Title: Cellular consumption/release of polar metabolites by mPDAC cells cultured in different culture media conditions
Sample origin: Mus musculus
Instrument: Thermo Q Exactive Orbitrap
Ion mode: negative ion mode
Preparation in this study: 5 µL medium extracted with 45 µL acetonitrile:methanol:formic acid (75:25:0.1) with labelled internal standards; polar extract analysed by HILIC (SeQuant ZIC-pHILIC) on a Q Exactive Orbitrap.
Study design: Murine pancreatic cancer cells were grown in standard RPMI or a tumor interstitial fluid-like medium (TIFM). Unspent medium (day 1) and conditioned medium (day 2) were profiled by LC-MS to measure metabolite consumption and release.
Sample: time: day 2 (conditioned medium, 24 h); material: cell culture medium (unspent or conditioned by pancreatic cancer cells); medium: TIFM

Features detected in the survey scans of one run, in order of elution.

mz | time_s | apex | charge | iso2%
323.010 | 213 | 2.3e4 | - | -
277.062 | 213 | 2.2e4 | - | -
141.924 | 214 | 2.8e4 | - | -
346.092 | 214 | 2.2e4 | - | -
170.084 | 214 | 2.0e4 | - | -
194.057 | 215 | 2.4e5 | - | -
150.067 | 215 | 4.0e4 | - | -
368.024 | 215 | 2.9e4 | - | -
144.047 | 215 | 2.8e4 | - | -
188.037 | 216 | 8.4e4 | - | -
94.984 | 216 | 3.4e4 | - | -
423.920 | 216 | 2.7e4 | - | -
662.398 | 216 | 1.9e4 | - | -
127.898 | 217 | 1.4e5 | - | -
116.935 | 217 | 9.3e4 | - | -
207.832 | 217 | 6.2e4 | - | -
198.867 | 217 | 5.5e4 | - | -
132.930 | 217 | 3.9e4 | - | -
144.917 | 217 | 3.2e4 | - | -
136.864 | 217 | 2.8e4 | - | -
195.915 | 217 | 2.6e4 | - | -
143.917 | 219 | 2.2e5 | - | -
212.837 | 219 | 1.8e5 | - | -
214.835 | 219 | 1.6e5 | - | -
203.836 | 219 | 1.5e5 | - | -
114.937 | 219 | 1.5e5 | - | -
205.834 | 219 | 1.4e5 | - | -
130.932 | 219 | 9.9e4 | - | -
195.062 | 219 | 8.3e4 | - | -
117.057 | 219 | 6.9e4 | - | -
173.047 | 219 | 5.1e4 | - | -
167.853 | 219 | 4.7e4 | - | -
293.109 | 219 | 3.1e4 | - | -
189.042 | 219 | 2.5e4 | - | -
171.849 | 219 | 2.4e4 | - | -
154.944 | 219 | 2.3e4 | - | -
145.985 | 219 | 2.3e4 | - | -
93.010 | 219 | 2.2e4 | - | -
337.909 | 219 | 2.2e4 | - | -
125.901 | 220 | 1.4e5 | - | -
